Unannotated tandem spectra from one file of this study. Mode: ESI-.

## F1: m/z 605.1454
strong (>30%): 130.048 283.093
medium (5-30%): 88.038 299.050 302.922 452.100

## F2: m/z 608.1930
strong (>30%): 103.002 165.999 193.034 248.057 266.082
medium (5-30%): 248.075 266.153 341.101 608.193

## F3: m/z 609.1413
strong (>30%): 192.048 252.068 274.054 429.081 489.093 527.138
medium (5-30%): 214.029 334.079 356.035 356.051 453.078 485.000 527.183 549.122

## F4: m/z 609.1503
strong (>30%): 195.050 413.094 609.143
medium (5-30%): 242.734

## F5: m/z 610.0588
strong (>30%): 463.999 610.066
medium (5-30%): 96.967 319.050 445.978 566.078 566.105
weak (<5%): 168.989 326.960 522.094 522.119

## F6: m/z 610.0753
strong (>30%): 478.104 522.100 566.082
medium (5-30%): 96.969 138.978 168.990 302.910 318.071 440.132 440.164 478.135

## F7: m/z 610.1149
strong (>30%): 253.045 271.055 272.091 338.045 610.117
medium (5-30%): 225.050 254.075 287.032 303.025 304.056 305.041 306.078 337.021 402.991

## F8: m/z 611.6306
strong (>30%): 306.076 307.078 470.657
medium (5-30%): 143.041 160.007 254.079 272.088 273.084 304.054 338.048 357.090 457.651 471.153 479.657

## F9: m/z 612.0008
strong (>30%): 253.049 271.057 272.086 339.018 340.039 424.970 424.982
medium (5-30%): 254.057 255.042 273.054 304.059 305.038 306.066 307.034

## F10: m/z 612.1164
strong (>30%): 192.049 252.080 274.055 275.059 337.056 429.067 430.082 490.106 527.169 550.114
medium (5-30%): 112.977 213.015 490.081 527.117

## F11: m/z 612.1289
strong (>30%): 273.068 306.081 307.058 612.133
medium (5-30%): 96.966 112.983 143.042 211.074 255.060 272.081 305.048 338.048 339.036 594.120

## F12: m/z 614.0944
strong (>30%): 174.005 246.019 246.030 258.919 336.110 560.013 578.021

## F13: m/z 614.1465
strong (>30%): 306.076 307.073 307.093 308.079 309.077
medium (5-30%): 78.956 96.966 254.075 255.075 272.084 273.091 289.070 305.055 578.020

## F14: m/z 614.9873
strong (>30%): 59.014 141.013 286.966 328.978 368.970 410.971 446.916 450.959

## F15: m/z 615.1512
strong (>30%): 579.179
medium (5-30%): 407.916 442.829 459.105 481.319 579.230

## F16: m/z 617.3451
strong (>30%): 617.346
medium (5-30%): 130.048 464.304 464.335
weak (<5%): 283.093 364.739 367.911 385.974 387.072 398.069 565.527

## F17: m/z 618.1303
strong (>30%): 195.050 204.020 413.094 422.062
medium (5-30%): 160.032

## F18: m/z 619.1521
strong (>30%): 198.914 601.148 619.154
medium (5-30%): 78.953 300.972 336.865 481.241 504.809 522.822 558.984 582.787 583.108 583.119 583.139

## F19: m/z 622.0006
strong (>30%): 92.925 193.971 193.982 195.965 246.985 248.971 250.974 299.983 301.981 303.964 303.979 354.983 355.978 356.982

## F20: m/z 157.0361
strong (>30%): 41.996 59.011
medium (5-30%): 61.015 76.967 97.002
weak (<5%): 78.963 114.025

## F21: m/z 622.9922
strong (>30%): 622.994
medium (5-30%): 289.111 396.929 403.950 446.966 579.990
weak (<5%): 59.009 211.003 258.958 271.094 289.023 323.020 403.939 424.971

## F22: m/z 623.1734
strong (>30%): 271.103 289.116 311.099
medium (5-30%): 227.111 229.014
weak (<5%): 96.964 168.811 183.994 192.991 210.086 210.996 211.066 289.016 321.747

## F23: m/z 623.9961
strong (>30%): 248.973 250.981 301.972 302.979 303.972 354.981 356.980

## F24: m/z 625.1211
strong (>30%): 195.048 625.116
medium (5-30%): 413.086 472.054

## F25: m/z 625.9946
strong (>30%): 140.974 142.967 197.961 281.038 301.986 302.974 303.976 304.980 305.983 330.976 354.983 356.974 357.976 358.972

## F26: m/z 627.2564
strong (>30%): 201.087 425.162
weak (<5%): 88.038

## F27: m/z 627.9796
strong (>30%): 61.988 146.958 167.062 311.165 339.915 343.892 524.986 591.827

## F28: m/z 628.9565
strong (>30%): 61.982 146.958 255.232 358.927 429.938 460.819 466.865 491.858 507.921 509.871 533.480 567.039 592.800 592.885

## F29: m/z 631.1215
strong (>30%): 252.070 274.059 360.020 429.078 429.098 489.083 511.076 549.115
medium (5-30%): 112.977 192.054 252.090 378.025 378.047 451.059

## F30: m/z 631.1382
strong (>30%): 195.048 413.092
medium (5-30%): 414.107

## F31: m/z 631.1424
strong (>30%): 455.099
medium (5-30%): 96.966 199.001 213.016

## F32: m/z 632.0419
strong (>30%): 176.939 336.879 485.970

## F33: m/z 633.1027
strong (>30%): 451.069 511.086
medium (5-30%): 252.075 274.045 275.063 433.037 475.072 509.460 527.139
weak (<5%): 61.986 252.062 449.045 462.049 509.055

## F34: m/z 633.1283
strong (>30%): 633.131
medium (5-30%): 294.071 326.035 328.065 360.031 504.079 615.126
weak (<5%): 96.963 176.936 193.036 215.883 289.021 482.837 631.106

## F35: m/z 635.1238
strong (>30%): 635.129
medium (5-30%): 59.009 78.954 87.006 138.971 142.046 168.996 290.085 301.028 306.048 322.041 344.011 388.907 592.171

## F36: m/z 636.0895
strong (>30%): 204.028 431.049
medium (5-30%): 160.038 453.032

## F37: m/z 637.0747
strong (>30%): 197.031
medium (5-30%): 59.010 61.981 154.029 165.001 282.008 339.204 407.004 417.063 417.074 528.867 637.073

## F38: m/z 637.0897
strong (>30%): 92.924
medium (5-30%): 94.921 135.025 171.006 192.985 228.813 228.966 286.923 326.061 464.874

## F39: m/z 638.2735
strong (>30%): 465.302
medium (5-30%): 126.903 311.165 312.165 326.189
weak (<5%): 325.188

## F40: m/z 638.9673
strong (>30%): 638.975
medium (5-30%): 59.010 96.966 211.000 258.957 336.893 397.868 404.940 424.976 444.924 444.951 462.924 469.060 595.974

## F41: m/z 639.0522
strong (>30%): 639.050
medium (5-30%): 59.011
weak (<5%): 61.028 61.986 146.959 416.974 584.770 621.038 629.964 637.020

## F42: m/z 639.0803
strong (>30%): 94.920 135.028 230.961 466.867
medium (5-30%): 171.000 440.862

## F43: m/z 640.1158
strong (>30%): 195.048 204.029 413.088 422.068 444.045
medium (5-30%): 146.962 640.106

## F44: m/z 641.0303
strong (>30%): 641.030
weak (<5%): 59.010 61.982 112.985 164.952 325.179 353.733 423.727 542.988 586.810 623.017 631.940 638.918 639.017

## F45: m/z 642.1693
strong (>30%): 61.986
medium (5-30%): 579.166 582.175 582.195

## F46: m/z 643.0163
strong (>30%): 643.012
medium (5-30%): 624.992
weak (<5%): 547.452 588.812 639.058 641.032

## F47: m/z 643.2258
strong (>30%): 201.088 441.135
medium (5-30%): 425.167

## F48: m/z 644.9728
strong (>30%): 644.974
medium (5-30%): 96.964 133.011 166.970 176.936 183.994 258.031 300.966 311.087 358.888 360.924 368.760 494.880 608.855

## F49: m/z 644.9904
strong (>30%): 644.997
medium (5-30%): 465.300 626.971
weak (<5%): 61.983 95.122 168.987 265.149 465.339 466.284 467.302 580.952 580.996 626.949 627.009

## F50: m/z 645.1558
strong (>30%): 289.123 293.080 311.093 627.178
medium (5-30%): 96.961 166.978 183.992 228.999 271.105 289.106 336.880 523.104

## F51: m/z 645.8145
strong (>30%): 126.903 254.818 299.875
medium (5-30%): 297.151 311.170

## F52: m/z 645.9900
strong (>30%): 645.989
medium (5-30%): 350.126 466.306 627.977
weak (<5%): 59.011 265.135 350.141 465.285 465.319 553.960 581.965 627.949 643.008

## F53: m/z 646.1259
strong (>30%): 182.026 425.254 464.302 464.323

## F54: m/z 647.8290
strong (>30%): 593.881
medium (5-30%): 42.997 480.878 509.888 533.919 533.948 549.879 549.906 550.873 550.896 567.886 575.871 611.890 629.813

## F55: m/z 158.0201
strong (>30%): 61.984
medium (5-30%): 41.996 59.010 60.014 71.021 72.002

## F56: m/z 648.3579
strong (>30%): 182.045 465.303
medium (5-30%): 61.984 138.046 465.330 465.348

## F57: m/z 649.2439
strong (>30%): 201.085 425.170
medium (5-30%): 223.068

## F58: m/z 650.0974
strong (>30%): 153.041 196.041 261.034 298.996 329.071 372.078 410.032 415.087 453.046
medium (5-30%): 59.009 61.984 218.019 325.994 353.187

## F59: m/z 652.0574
strong (>30%): 204.030
medium (5-30%): 59.008 160.034 447.002

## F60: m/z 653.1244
strong (>30%): 132.029 175.032
medium (5-30%): 59.012 279.005 476.997
weak (<5%): 88.037 278.010 374.026 411.019 477.067 502.964 549.965

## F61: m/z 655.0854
strong (>30%): 192.054 252.066 252.077 473.040 527.142 533.060

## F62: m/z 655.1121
strong (>30%): 306.083 655.121
medium (5-30%): 59.010 272.084 304.064 322.034 326.037 328.052 328.075 338.048 348.028 611.147 637.097
weak (<5%): 350.033

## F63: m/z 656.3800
strong (>30%): 89.019 161.044
medium (5-30%): 255.232 311.160 480.306 656.385

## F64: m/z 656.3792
strong (>30%): 89.019 161.044
medium (5-30%): 255.232 311.160 480.306 656.385

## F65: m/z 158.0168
strong (>30%): 41.996 59.013 61.983 71.011
medium (5-30%): 45.988 60.013

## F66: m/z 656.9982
strong (>30%): 328.988 410.988
medium (5-30%): 59.009 141.013 492.983 512.899

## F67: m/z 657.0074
strong (>30%): 444.957
medium (5-30%): 382.990 402.997 462.960 480.970 602.975 620.999 638.993 639.014 657.011

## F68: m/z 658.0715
strong (>30%): 204.026 431.049 453.032
medium (5-30%): 160.038 226.005 409.028 475.014

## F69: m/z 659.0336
strong (>30%): 321.053 321.063 343.023 425.030 455.111 578.772 623.006

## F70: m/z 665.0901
strong (>30%): 321.050 423.000
medium (5-30%): 78.954 181.988 194.997 296.950 343.002 343.021 455.094 539.043 545.050 568.928

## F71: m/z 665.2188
strong (>30%): 201.084 425.167
medium (5-30%): 441.129 463.111 647.262

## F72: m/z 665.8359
strong (>30%): 629.809
medium (5-30%): 42.996 353.048 516.802 533.955 585.795 585.826 593.915 603.813 611.803 611.831 629.778 629.880 648.087

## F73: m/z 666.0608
strong (>30%): 666.070
weak (<5%): 59.011 61.985 148.018 325.183 526.857 611.802 629.825 663.954

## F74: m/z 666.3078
strong (>30%): 126.903 465.305
medium (5-30%): 325.199 326.186

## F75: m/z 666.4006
strong (>30%): 464.308
medium (5-30%): 201.085 425.170 426.169

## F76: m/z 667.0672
strong (>30%): 232.955 361.996 667.073
medium (5-30%): 59.011 169.008 263.095 264.930 289.033 336.893 343.986 393.960 394.002 630.810 649.070

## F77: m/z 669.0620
strong (>30%): 266.922 272.086 364.000 669.059
medium (5-30%): 234.941 234.956 306.073 322.039 338.897 356.107 357.098 361.993 363.003 395.964

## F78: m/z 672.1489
strong (>30%): 61.985

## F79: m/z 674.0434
strong (>30%): 204.028 431.052 469.006

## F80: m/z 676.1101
strong (>30%): 61.986

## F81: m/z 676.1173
strong (>30%): 204.028 431.054 431.066 449.015 453.040
medium (5-30%): 389.943 431.031 453.058 506.093

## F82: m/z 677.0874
strong (>30%): 175.045 313.045 325.185 373.076 391.969 434.994 461.740

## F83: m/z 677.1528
strong (>30%): 204.030
medium (5-30%): 160.038 205.031

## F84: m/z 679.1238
strong (>30%): 167.058 179.021 211.043 276.034 296.114 339.116 435.036 445.087 510.100
medium (5-30%): 59.008 168.037 253.109 339.178 405.022

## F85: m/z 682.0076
strong (>30%): 469.954 487.965 586.029
medium (5-30%): 140.969 154.970 254.986 289.116 407.995 409.981 426.012 444.948 505.938 505.964 586.063

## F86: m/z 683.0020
strong (>30%): 410.984 488.963 587.021
medium (5-30%): 254.990 334.961 402.983 402.997 408.987 411.004 426.997 470.937 506.958 506.980 683.000

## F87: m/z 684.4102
strong (>30%): 89.022 161.040 508.344 612.374
medium (5-30%): 648.149 684.411

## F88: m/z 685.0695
strong (>30%): 447.992 448.007 490.015 540.060 562.023
medium (5-30%): 138.971 294.937 332.038 408.003 429.994 448.034 490.034 527.058 546.804

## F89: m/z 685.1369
strong (>30%): 96.973 289.013 336.893 346.047 398.215 516.862 551.582 552.881 552.937 588.916 595.115 613.724 625.121 630.792

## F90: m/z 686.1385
strong (>30%): 96.952 96.960 153.986 168.985 216.904 346.065 419.047

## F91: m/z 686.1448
strong (>30%): 96.952 96.960 153.986 168.985 216.904 346.065 419.047
